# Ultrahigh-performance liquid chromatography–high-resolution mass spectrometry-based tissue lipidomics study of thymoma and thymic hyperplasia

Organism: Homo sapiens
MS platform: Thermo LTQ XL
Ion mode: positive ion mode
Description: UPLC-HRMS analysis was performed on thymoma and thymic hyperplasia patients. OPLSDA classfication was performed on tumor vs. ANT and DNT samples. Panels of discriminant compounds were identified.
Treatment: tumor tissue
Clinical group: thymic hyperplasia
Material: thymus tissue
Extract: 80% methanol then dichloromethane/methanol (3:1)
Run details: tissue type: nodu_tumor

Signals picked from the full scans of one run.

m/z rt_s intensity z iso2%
758.234 435 6.5e3 - -
759.057 435 6.4e3 3 -
758.203 435 6.1e3 - -
758.823 435 5.5e3 1 83
758.096 435 5.4e3 - -
758.930 435 4.9e3 - -
760.346 435 3.9e3 3 -
758.162 435 3.9e3 - -
918.560 435 3.5e3 - -
763.578 435 3.4e3 - -
758.415 436 1.3e4 1 -
273.493 436 1.1e4 - -
758.834 436 1.0e4 1 43
758.899 436 7.9e3 - -
888.586 436 6.8e3 - -
198.670 436 6.8e3 - -
759.736 436 6.4e3 - -
758.960 436 6.1e3 3 -
759.416 436 6.1e3 - -
429.348 436 5.6e3 - -
758.914 436 5.3e3 3 -
1185.338 436 5.0e3 - -
937.602 436 4.7e3 1 -
759.088 436 4.1e3 3 -
759.112 436 3.8e3 3 -
962.508 436 3.7e3 - -
784.558 437 3.3e4 1 -
836.539 437 2.5e4 1 14
758.708 437 1.8e4 1 -
196.793 437 1.5e4 - -
758.439 437 1.4e4 3 -
717.589 437 9.3e3 1 -
198.674 437 7.4e3 - -
783.067 437 5.7e3 - -
759.790 437 5.3e3 - -
758.991 437 4.5e3 - -
759.813 437 4.3e3 - -
1171.843 437 3.1e3 - -
700.570 438 6.7e4 1 8
784.614 438 2.8e4 1 14
759.487 438 1.3e4 - -
794.696 438 5.3e3 - -
192.855 438 4.5e3 - -
807.058 438 4.1e3 - -
682.556 438 4.1e3 - -
691.508 438 3.9e3 - -
759.151 438 3.6e3 - -
761.309 438 3.5e3 - -
196.399 438 3.3e3 - -
965.596 438 3.3e3 - -
174.127 438 3.2e3 - -
784.549 439 2.0e4 1 15
784.626 439 1.8e4 1 22
784.637 439 1.0e4 - -
745.630 439 8.5e3 1 -
196.148 439 6.9e3 - -
198.678 440 8.3e3 - -
785.525 440 4.6e3 - -
198.675 441 7.4e3 - -
940.542 441 3.4e3 - -
196.795 442 1.1e4 - -
690.505 442 9.1e3 - -
900.549 442 6.9e3 - -
785.635 442 6.4e3 - -
122.125 442 5.5e3 - -
806.564 443 1.1e4 1 -
854.571 443 5.4e3 - -
784.476 443 5.2e3 - -
784.682 443 4.3e3 - -
784.649 444 6.7e3 1 -
198.678 444 4.7e3 - -
785.669 444 3.8e3 - -
785.499 444 3.3e3 - -
792.586 445 1.2e4 1 -
661.557 447 1.8e4 1 -
818.601 447 1.1e4 - -
540.532 447 5.5e3 - -
775.550 447 4.1e3 - -
682.360 447 3.7e3 - -
632.523 448 4.1e4 1 5
488.392 448 3.2e3 - -
612.590 449 9.0e3 1 27
660.554 450 5.7e4 - -
799.600 450 8.9e3 1 -
819.605 450 5.5e3 - -
136.061 451 7.1e3 - -
134.986 451 4.5e3 - -
887.559 452 4.3e3 1 -
798.597 453 2.0e4 - -
957.524 453 6.9e3 1 -
812.604 454 2.1e4 1 -
932.618 454 1.5e4 1 17
784.624 454 4.6e3 - -
988.777 454 4.2e3 1 -
860.613 454 3.1e3 1 -
145.169 455 6.4e4 - -
100.512 455 2.5e4 - -
100.623 455 1.1e4 - -
524.501 456 6.9e3 1 -
909.542 456 5.8e3 - -
275.277 456 3.7e3 - -
960.746 456 3.3e3 - -
302.305 457 1.1e4 - -
494.563 457 8.7e3 1 -
824.612 457 4.0e3 - -
530.345 459 1.5e4 - -
572.486 459 1.2e4 - -
792.550 459 9.4e3 - -
748.524 459 6.0e3 1 -
187.126 459 4.9e3 - -
119.089 459 3.4e3 - -
962.762 459 3.3e3 1 -
218.211 459 3.2e3 - -
137.045 461 6.6e3 - -
766.570 462 9.2e3 1 -
150.112 462 5.7e3 - -
784.646 462 5.0e3 - -
784.517 463 4.6e3 - -
573.489 463 4.6e3 - -
784.536 464 5.4e3 1 -
749.613 464 5.1e3 - -
265.007 465 8.3e3 - -
113.107 466 6.5e4 - -
738.501 466 5.0e3 - -
231.116 466 4.3e3 - -
808.661 466 3.8e3 - -
716.502 466 3.7e3 - -
430.406 467 1.2e4 - -
437.343 467 1.1e4 - -
784.557 467 9.3e3 - -
384.934 467 8.0e3 - -
784.634 467 6.1e3 1 -
719.528 467 5.4e3 - -
331.339 467 5.0e3 - -
531.348 467 4.8e3 1 -
785.625 468 4.8e3 - -
196.154 468 4.6e3 - -
682.537 468 4.2e3 - -
762.525 469 1.7e4 1 19
710.569 469 6.2e3 1 -
158.117 469 3.4e3 - -
196.787 470 6.3e3 - -
812.541 472 5.6e4 1 9
838.555 472 1.0e4 1 -
167.154 473 3.7e3 - -
796.582 474 5.0e4 1 8
460.267 474 8.9e3 - -
822.596 474 3.7e3 1 -
131.117 474 3.2e3 - -
880.587 475 1.2e4 1 18
692.556 475 8.1e3 1 -
125.985 476 3.2e3 - -
610.200 477 2.8e4 - -
610.216 477 1.1e4 1 53
610.257 477 5.1e3 - -
610.110 477 4.4e3 - -
610.100 477 3.6e3 1 51
613.163 477 3.5e3 - -
240.180 478 4.8e3 - -
612.145 478 3.9e3 - -
196.781 479 7.8e3 - -
794.684 479 3.6e3 - -
611.158 480 1.1e4 - -
152.548 480 5.1e3 - -
198.670 480 3.6e3 - -
152.798 480 3.1e3 - -
610.159 481 2.6e4 1 41
611.202 481 1.6e4 - -
610.232 481 8.4e3 1 49
196.785 481 6.4e3 - -
613.199 481 5.2e3 - -
611.233 481 4.7e3 1 -
794.702 481 3.7e3 - -
610.083 481 3.6e3 - -
611.131 481 3.3e3 - -
610.208 482 2.7e4 1 45
800.613 482 1.2e4 1 -
610.139 482 8.5e3 1 44
610.288 482 3.9e3 - -
146.173 482 3.4e3 - -
611.150 483 4.6e3 - -
115.122 484 5.1e4 - -
610.225 484 7.0e3 - -
198.680 484 4.5e3 - -
111.091 486 4.8e4 - -
584.523 486 4.7e3 1 -
836.612 487 1.8e4 1 -
221.060 487 8.5e3 - -
196.788 487 6.9e3 - -
762.606 487 6.8e3 1 -
109.075 487 5.9e3 - -
523.598 487 3.8e3 - -
886.627 487 3.5e3 - -
388.341 487 3.2e3 - -
782.567 488 3.3e4 - -
742.571 488 2.7e4 - -
116.106 488 1.5e4 - -
502.291 488 1.3e4 1 -
330.336 491 2.2e4 - -
274.274 492 2.9e4 - -
